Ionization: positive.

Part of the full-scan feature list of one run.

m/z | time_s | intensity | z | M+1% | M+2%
175.025 | 85 | 2.8e1 | - | - | -
271.957 | 85 | 1.5e1 | - | - | -
419.948 | 85 | 6.2e1 | - | - | -
104.058 | 85 | 4.5e1 | - | - | -
453.951 | 85 | 3.0e1 | - | - | -
246.970 | 85 | 2.0e1 | - | - | -
269.967 | 86 | 4.7e1 | - | - | -
433.950 | 86 | 2.8e1 | - | - | -
152.052 | 86 | 1.9e1 | - | - | -
113.970 | 86 | 1.8e1 | - | - | -
134.045 | 86 | 1.7e1 | - | - | -
329.937 | 86 | 1.5e1 | - | - | -
128.956 | 87 | 1.4e1 | - | - | -
451.963 | 87 | 3.4e1 | - | - | -
143.964 | 87 | 1.3e1 | - | - | -
405.967 | 88 | 8.1e1 | - | - | -
123.009 | 88 | 1.3e1 | - | - | -
141.023 | 89 | 7.0e1 | - | - | -
320.140 | 89 | 2.0e1 | - | - | -
588.031 | 89 | 1.4e1 | - | - | -
143.036 | 89 | 7.0e1 | - | - | -
165.053 | 89 | 6.2e1 | - | - | -
148.064 | 89 | 3.6e1 | - | - | -
452.959 | 89 | 3.5e1 | - | - | -
123.014 | 89 | 2.6e1 | - | - | -
450.953 | 90 | 8.1e1 | - | - | -
141.020 | 90 | 7.3e1 | - | - | -
227.011 | 90 | 6.5e1 | - | - | -
444.945 | 90 | 1.6e1 | - | - | -
277.030 | 90 | 3.5e1 | - | - | -
682.867 | 90 | 3.3e1 | - | - | -
263.952 | 90 | 3.3e1 | - | - | -
683.877 | 90 | 2.4e1 | - | - | -
289.966 | 90 | 1.8e1 | - | - | -
116.072 | 90 | 1.4e1 | - | - | -
215.012 | 91 | 5.3e1 | - | - | -
187.109 | 91 | 3.2e1 | - | - | -
193.031 | 91 | 2.2e1 | - | - | -
175.026 | 91 | 4.3e1 | - | - | -
287.965 | 91 | 2.7e1 | - | - | -
261.053 | 91 | 1.8e1 | - | - | -
188.099 | 91 | 1.6e1 | - | - | -
673.133 | 92 | 6.7e1 | - | - | -
406.131 | 92 | 4.0e1 | - | - | -
568.108 | 92 | 2.6e1 | - | - | -
589.032 | 92 | 2.1e1 | - | - | -
229.150 | 93 | 5.0e1 | - | - | -
291.942 | 93 | 2.1e1 | - | - | -
275.991 | 94 | 1.3e1 | - | - | -
188.093 | 94 | 2.0e1 | - | - | -
127.042 | 95 | 1.9e1 | - | - | -
256.124 | 97 | 2.2e1 | - | - | -
117.937 | 97 | 1.2e1 | - | - | -
124.052 | 97 | 1.7e1 | - | - | -
381.065 | 98 | 2.8e1 | - | - | -
211.964 | 98 | 1.8e1 | - | - | -
127.047 | 98 | 1.5e1 | - | - | -
228.968 | 99 | 3.1e1 | - | - | -
130.970 | 100 | 3.1e1 | - | - | -
114.979 | 100 | 1.5e1 | - | - | -
136.076 | 100 | 1.4e1 | - | - | -
143.962 | 101 | 1.7e1 | - | - | -
113.967 | 101 | 2.8e1 | - | - | -
292.124 | 101 | 2.1e1 | - | - | -
139.010 | 102 | 2.5e1 | - | - | -
127.042 | 102 | 1.4e1 | - | - | -
139.003 | 102 | 1.3e1 | - | - | -
121.065 | 106 | 2.1e1 | - | - | -
166.058 | 107 | 3.6e1 | - | - | -
186.961 | 107 | 1.9e1 | - | - | -
323.068 | 108 | 4.3e1 | - | - | -
337.078 | 108 | 1.8e1 | - | - | -
128.956 | 109 | 2.8e1 | - | - | -
816.223 | 109 | 3.4e1 | - | - | -
113.039 | 110 | 7.8e1 | - | - | -
245.072 | 111 | 1.7e1 | - | - | -
283.122 | 111 | 1.5e1 | - | - | -
261.026 | 111 | 2.1e1 | - | - | -
229.150 | 112 | 6.7e1 | - | - | -
213.976 | 112 | 2.7e1 | - | - | -
205.120 | 112 | 2.4e1 | - | - | -
217.954 | 112 | 2.3e1 | - | - | -
166.059 | 112 | 7.5e1 | - | - | -
119.055 | 112 | 6.6e1 | - | - | -
666.024 | 113 | 6.3e1 | - | - | -
355.059 | 113 | 6.0e1 | - | - | -
360.984 | 113 | 1.9e1 | - | - | -
407.976 | 113 | 7.3e1 | - | - | -
289.965 | 113 | 7.2e1 | - | - | -
219.130 | 113 | 3.8e1 | - | - | -
538.098 | 113 | 3.1e1 | - | - | -
241.149 | 114 | 5.2e1 | - | - | -
152.059 | 114 | 5.1e1 | - | - | -
113.970 | 114 | 5.0e1 | - | - | -
279.092 | 114 | 1.9e1 | - | - | -
171.107 | 114 | 1.2e1 | - | - | -
170.047 | 115 | 4.0e1 | - | - | -
114.976 | 115 | 1.3e1 | - | - | -
169.017 | 116 | 4.6e1 | - | - | -
260.157 | 118 | 6.6e1 | - | - | -
121.070 | 118 | 2.4e1 | - | - | -
219.133 | 120 | 5.0e1 | - | - | -
141.966 | 120 | 4.2e1 | - | - | -
311.117 | 120 | 2.7e1 | - | - | -
128.954 | 120 | 2.7e1 | - | - | -
233.150 | 121 | 6.1e1 | - | - | -
116.075 | 121 | 3.6e1 | - | - | -
560.267 | 121 | 1.5e1 | - | - | -
780.264 | 122 | 4.1e1 | - | - | -
385.230 | 122 | 2.9e1 | - | - | -
253.116 | 123 | 2.2e1 | - | - | -
435.192 | 124 | 1.5e1 | - | - | -
143.119 | 125 | 1.3e1 | - | - | -
326.175 | 126 | 2.6e1 | - | - | -
307.063 | 126 | 1.3e1 | - | - | -
241.152 | 126 | 2.9e1 | - | - | -
201.119 | 127 | 1.4e1 | - | - | -
184.066 | 127 | 2.4e1 | - | - | -
574.092 | 131 | 1.8e1 | - | - | -
481.074 | 131 | 5.8e1 | - | - | -
141.963 | 131 | 5.3e1 | - | - | -
569.113 | 131 | 2.0e1 | - | - | -
568.102 | 132 | 6.5e1 | - | - | -
481.085 | 132 | 3.6e1 | - | - | -
114.975 | 132 | 1.4e1 | - | - | -
111.023 | 132 | 1.4e1 | - | - | -
158.007 | 133 | 2.3e1 | - | - | -
150.058 | 133 | 6.2e1 | - | - | -
189.120 | 133 | 1.6e1 | - | - | -
269.108 | 134 | 4.8e1 | - | - | -
186.956 | 134 | 2.4e1 | - | - | -
160.078 | 136 | 8.0e1 | - | - | -
296.114 | 136 | 4.4e1 | - | - | -
239.101 | 136 | 3.1e1 | - | - | -
209.043 | 137 | 2.0e1 | - | - | -
253.111 | 138 | 3.0e1 | - | - | -
293.106 | 138 | 1.3e1 | - | - | -
109.033 | 138 | 1.3e1 | - | - | -
356.010 | 139 | 3.4e1 | - | - | -
268.095 | 139 | 1.5e1 | - | - | -
130.013 | 140 | 1.3e1 | - | - | -
314.174 | 142 | 2.6e1 | - | - | -
179.052 | 142 | 3.7e1 | - | - | -
102.019 | 142 | 1.4e1 | - | - | -
128.954 | 143 | 4.8e1 | - | - | -
271.068 | 143 | 2.5e1 | - | - | -
203.051 | 143 | 2.2e1 | - | - | -
130.971 | 145 | 5.8e1 | - | - | -
179.048 | 145 | 3.5e1 | - | - | -
305.116 | 145 | 3.4e1 | - | - | -
162.021 | 145 | 1.7e1 | - | - | -
321.085 | 145 | 5.4e1 | - | - | -
186.956 | 145 | 2.9e1 | - | - | -
336.033 | 145 | 2.2e1 | - | - | -
121.093 | 145 | 1.6e1 | - | - | -
169.051 | 146 | 4.8e1 | - | - | -
187.058 | 146 | 2.8e1 | - | - | -
158.005 | 147 | 2.9e1 | - | - | -
130.010 | 147 | 1.4e1 | - | - | -
128.957 | 149 | 5.4e1 | - | - | -
215.136 | 149 | 3.1e1 | - | - | -
320.166 | 151 | 2.1e1 | - | - | -
186.954 | 152 | 1.8e1 | - | - | -
149.061 | 153 | 7.5e1 | - | - | -
103.059 | 153 | 6.7e1 | - | - | -
534.193 | 153 | 3.6e1 | - | - | -
166.465 | 153 | 1.8e1 | - | - | -
389.189 | 153 | 1.6e1 | - | - | -
107.054 | 153 | 3.1e1 | - | - | -
137.064 | 154 | 5.4e1 | - | - | -
348.159 | 155 | 3.7e1 | - | - | -
398.133 | 155 | 2.6e1 | - | - | -
195.125 | 155 | 1.6e1 | - | - | -
746.326 | 156 | 2.8e1 | - | - | -
368.083 | 156 | 7.9e1 | - | - | -
111.024 | 157 | 2.7e1 | - | - | -
295.118 | 157 | 4.0e1 | - | - | -
115.970 | 157 | 1.3e1 | - | - | -
369.983 | 158 | 6.6e1 | - | - | -
404.128 | 158 | 6.4e1 | - | - | -
390.169 | 158 | 2.8e1 | - | - | -
137.029 | 158 | 2.2e1 | - | - | -
169.049 | 159 | 2.5e1 | - | - | -
382.156 | 159 | 4.7e1 | - | - | -
155.034 | 159 | 4.3e1 | - | - | -
157.135 | 159 | 2.8e1 | - | - | -
123.051 | 159 | 1.4e1 | - | - | -
265.116 | 159 | 1.4e1 | - | - | -
261.040 | 160 | 3.6e1 | - | - | -
165.058 | 160 | 2.6e1 | - | - | -
449.202 | 160 | 1.7e1 | - | - | -
422.136 | 162 | 4.9e1 | - | - | -
202.106 | 162 | 4.8e1 | - | - | -
422.143 | 163 | 4.8e1 | - | - | -
102.020 | 163 | 1.4e1 | - | - | -
112.964 | 164 | 1.5e1 | - | - | -
281.139 | 164 | 5.1e1 | - | - | -
173.129 | 164 | 4.3e1 | - | - | -
158.006 | 164 | 3.3e1 | - | - | -
279.127 | 165 | 7.1e1 | - | - | -
360.199 | 165 | 2.0e1 | - | - | -
158.002 | 166 | 2.4e1 | - | - | -
259.036 | 166 | 1.8e1 | - | - | -
120.081 | 166 | 1.6e1 | - | - | -
242.143 | 167 | 3.9e1 | - | - | -
516.202 | 167 | 3.9e1 | - | - | -
143.118 | 167 | 2.9e1 | - | - | -
158.085 | 167 | 2.9e1 | - | - | -
343.182 | 167 | 1.5e1 | - | - | -
130.013 | 168 | 1.6e1 | - | - | -
186.958 | 169 | 3.1e1 | - | - | -
112.967 | 169 | 1.3e1 | - | - | -
111.985 | 169 | 1.2e1 | - | - | -
346.175 | 170 | 2.4e1 | - | - | -
130.969 | 171 | 4.9e1 | - | - | -
158.005 | 171 | 3.5e1 | - | - | -
189.121 | 173 | 6.1e1 | - | - | -
363.150 | 175 | 4.2e1 | - | - | -
350.057 | 176 | 5.3e1 | - | - | -
135.105 | 176 | 4.5e1 | - | - | -
186.961 | 177 | 3.5e1 | - | - | -
318.158 | 177 | 3.3e1 | - | - | -
332.209 | 177 | 4.0e1 | - | - | -
359.211 | 178 | 2.7e1 | - | - | -
518.217 | 178 | 1.4e1 | - | - | -
114.976 | 178 | 1.3e1 | - | - | -
189.052 | 179 | 1.5e1 | - | - | -
169.982 | 180 | 1.3e1 | - | - | -
111.990 | 180 | 1.7e1 | - | - | -
113.969 | 181 | 7.1e1 | - | - | -
158.008 | 181 | 3.4e1 | - | - | -
186.952 | 181 | 2.8e1 | - | - | -
130.971 | 182 | 6.6e1 | - | - | -
169.977 | 182 | 1.4e1 | - | - | -
111.024 | 183 | 3.0e1 | - | - | -
114.973 | 183 | 1.3e1 | - | - | -
141.963 | 183 | 5.4e1 | - | - | -
128.956 | 184 | 5.0e1 | - | - | -
253.114 | 185 | 8.0e1 | - | - | -
450.125 | 185 | 2.3e1 | - | - | -
102.019 | 185 | 1.6e1 | - | - | -
331.185 | 185 | 1.4e1 | - | - | -
218.121 | 186 | 1.5e1 | - | - | -
182.974 | 188 | 1.6e1 | - | - | -
309.134 | 189 | 1.3e1 | - | - | -
288.183 | 190 | 2.3e1 | - | - | -
130.010 | 190 | 1.4e1 | - | - | -
146.062 | 192 | 6.9e1 | - | - | -
159.092 | 192 | 3.9e1 | - | - | -
187.969 | 192 | 2.3e1 | - | - | -
130.066 | 192 | 1.7e1 | - | - | -
132.093 | 192 | 1.5e1 | - | - | -
141.965 | 192 | 4.4e1 | - | - | -
192.071 | 192 | 1.9e1 | - | - | -
231.054 | 193 | 2.4e1 | - | - | -
165.059 | 193 | 3.1e1 | - | - | -
335.068 | 193 | 1.8e1 | - | - | -
831.078 | 193 | 1.5e1 | - | - | -
114.977 | 194 | 1.3e1 | - | - | -
267.129 | 194 | 4.9e1 | - | - | -
389.219 | 194 | 1.8e1 | - | - | -
530.228 | 195 | 1.5e1 | - | - | -
342.195 | 196 | 2.4e1 | - | - | -
182.964 | 198 | 1.4e1 | - | - | -
111.021 | 199 | 2.9e1 | - | - | -
171.062 | 199 | 2.6e1 | - | - | -
757.148 | 200 | 5.8e1 | - | - | -
141.965 | 200 | 4.8e1 | - | - | -
727.172 | 200 | 1.5e1 | - | - | -
111.992 | 200 | 1.3e1 | - | - | -
186.958 | 201 | 3.4e1 | - | - | -
190.051 | 202 | 4.4e1 | - | - | -
581.116 | 202 | 4.2e1 | - | - | -
743.163 | 203 | 2.6e1 | - | - | -
525.219 | 203 | 1.9e1 | - | - | -
599.127 | 204 | 7.4e1 | - | - | -
433.213 | 204 | 1.4e1 | - | - | -
128.956 | 204 | 5.1e1 | - | - | -
110.024 | 206 | 1.6e1 | - | - | -
169.979 | 208 | 1.5e1 | - | - | -
111.991 | 209 | 1.6e1 | - | - | -
102.021 | 209 | 1.5e1 | - | - | -
145.936 | 209 | 1.3e1 | - | - | -
113.970 | 209 | 6.4e1 | - | - | -
158.005 | 209 | 3.2e1 | - | - | -
111.024 | 210 | 2.9e1 | - | - | -
374.215 | 210 | 5.9e1 | - | - | -
141.961 | 211 | 4.4e1 | - | - | -
117.096 | 213 | 7.6e1 | - | - | -
127.079 | 213 | 6.4e1 | - | - | -
163.098 | 213 | 5.5e1 | - | - | -
594.765 | 213 | 5.2e1 | 2 | 70 | -
457.084 | 213 | 3.5e1 | - | - | -
356.179 | 213 | 1.8e1 | - | - | -
186.956 | 214 | 2.8e1 | - | - | -
403.192 | 214 | 2.2e1 | - | - | -
111.022 | 214 | 2.7e1 | - | - | -
437.168 | 214 | 1.2e1 | - | - | -
102.020 | 215 | 1.6e1 | - | - | -
130.967 | 215 | 3.6e1 | - | - | -
924.556 | 216 | 2.7e1 | - | - | -
607.563 | 216 | 8.1e1 | - | - | -
603.095 | 216 | 5.9e1 | - | - | -
635.029 | 216 | 5.5e1 | - | - | -
597.109 | 216 | 4.4e1 | - | - | -
1217.117 | 216 | 3.8e1 | - | - | -
1183.171 | 216 | 2.7e1 | - | - | -
338.537 | 217 | 3.1e1 | - | - | -
436.157 | 218 | 6.7e1 | - | - | -
128.955 | 219 | 4.7e1 | - | - | -
158.007 | 219 | 2.9e1 | - | - | -
130.160 | 219 | 2.5e1 | - | - | -
727.157 | 219 | 6.6e1 | - | - | -
444.196 | 220 | 5.1e1 | - | - | -
209.151 | 221 | 2.7e1 | - | - | -
147.049 | 221 | 4.4e1 | - | - | -
280.071 | 221 | 2.6e1 | - | - | -
114.975 | 221 | 1.4e1 | - | - | -
565.128 | 222 | 2.1e1 | - | - | -
186.954 | 222 | 2.6e1 | - | - | -
221.062 | 223 | 3.3e1 | - | - | -
130.010 | 223 | 1.4e1 | - | - | -
437.183 | 223 | 6.9e1 | - | - | -
203.971 | 223 | 2.8e1 | - | - | -
727.146 | 224 | 3.0e1 | - | - | -
459.247 | 224 | 2.4e1 | - | - | -
186.959 | 224 | 2.8e1 | - | - | -
141.964 | 225 | 4.8e1 | - | - | -
606.271 | 225 | 1.9e1 | - | - | -
130.969 | 225 | 5.3e1 | - | - | -
667.801 | 225 | 4.9e1 | - | - | -
158.008 | 225 | 2.7e1 | - | - | -
668.824 | 225 | 1.6e1 | - | - | -
263.137 | 225 | 1.5e1 | - | - | -
245.180 | 226 | 5.4e1 | - | - | -
743.156 | 226 | 7.6e1 | - | - | -
597.112 | 227 | 7.0e1 | - | - | -
620.076 | 227 | 1.3e1 | - | - | -
604.083 | 228 | 2.6e1 | - | - | -
681.028 | 228 | 6.5e1 | - | - | -
318.197 | 228 | 3.6e1 | - | - | -
1796.193 | 228 | 3.4e1 | - | - | -
651.075 | 228 | 1.7e1 | - | - | -
608.062 | 229 | 7.5e1 | 2 | 63 | -
564.118 | 229 | 5.3e1 | - | - | -
1217.117 | 229 | 3.5e1 | - | - | -
634.524 | 229 | 2.4e1 | - | - | -
924.068 | 229 | 2.1e1 | - | - | -
603.088 | 231 | 7.5e1 | - | - | -
609.063 | 231 | 3.4e1 | - | - | -
635.034 | 231 | 7.7e1 | - | - | -
583.340 | 231 | 7.4e1 | - | - | -
605.081 | 231 | 3.4e1 | - | - | -
1193.186 | 231 | 2.9e1 | - | - | -
1726.291 | 232 | 6.8e1 | - | - | -
458.198 | 234 | 7.3e1 | - | - | -
128.959 | 234 | 4.3e1 | - | - | -
385.116 | 234 | 5.7e1 | - | - | -
757.142 | 234 | 4.9e1 | - | - | -
463.162 | 234 | 4.5e1 | - | - | -
209.150 | 235 | 7.7e1 | - | - | -
666.030 | 235 | 7.0e1 | 1 | 47 | 20
627.117 | 235 | 6.9e1 | - | - | -
635.081 | 235 | 4.8e1 | - | - | -
633.096 | 236 | 8.0e1 | - | - | -
333.023 | 236 | 4.1e1 | 1 | 27 | -
649.074 | 236 | 3.5e1 | - | - | -
659.106 | 236 | 2.4e1 | - | - | -
640.232 | 237 | 7.2e1 | - | - | -
787.164 | 237 | 6.0e1 | - | - | -
128.956 | 238 | 4.5e1 | - | - | -
102.021 | 238 | 1.5e1 | - | - | -
110.023 | 238 | 1.5e1 | - | - | -
727.177 | 239 | 5.0e1 | - | - | -
175.147 | 239 | 4.5e1 | - | - | -
291.160 | 239 | 6.9e1 | - | - | -
583.126 | 240 | 3.0e1 | - | - | -
158.004 | 240 | 2.7e1 | - | - | -
635.252 | 240 | 2.2e1 | - | - | -
111.983 | 240 | 1.6e1 | - | - | -
207.138 | 241 | 3.8e1 | - | - | -
442.104 | 242 | 7.2e1 | - | - | -
111.023 | 242 | 2.4e1 | - | - | -
329.138 | 242 | 1.9e1 | - | - | -
413.150 | 242 | 1.3e1 | - | - | -
665.037 | 243 | 2.8e1 | - | - | -
587.106 | 243 | 6.6e1 | - | - | -
452.205 | 243 | 5.8e1 | - | - | -
618.027 | 243 | 5.3e1 | - | - | -
433.098 | 243 | 5.1e1 | - | - | -
158.007 | 243 | 2.5e1 | - | - | -
1406.060 | 245 | 6.8e1 | - | - | -
304.154 | 245 | 6.6e1 | - | - | -
1070.030 | 245 | 6.5e1 | - | - | -
422.049 | 245 | 3.4e1 | - | - | -
293.062 | 246 | 4.7e1 | - | - | -
141.962 | 246 | 3.8e1 | - | - | -
481.955 | 246 | 3.1e1 | - | - | -
640.235 | 246 | 2.4e1 | - | - | -
597.109 | 246 | 1.5e1 | - | - | -
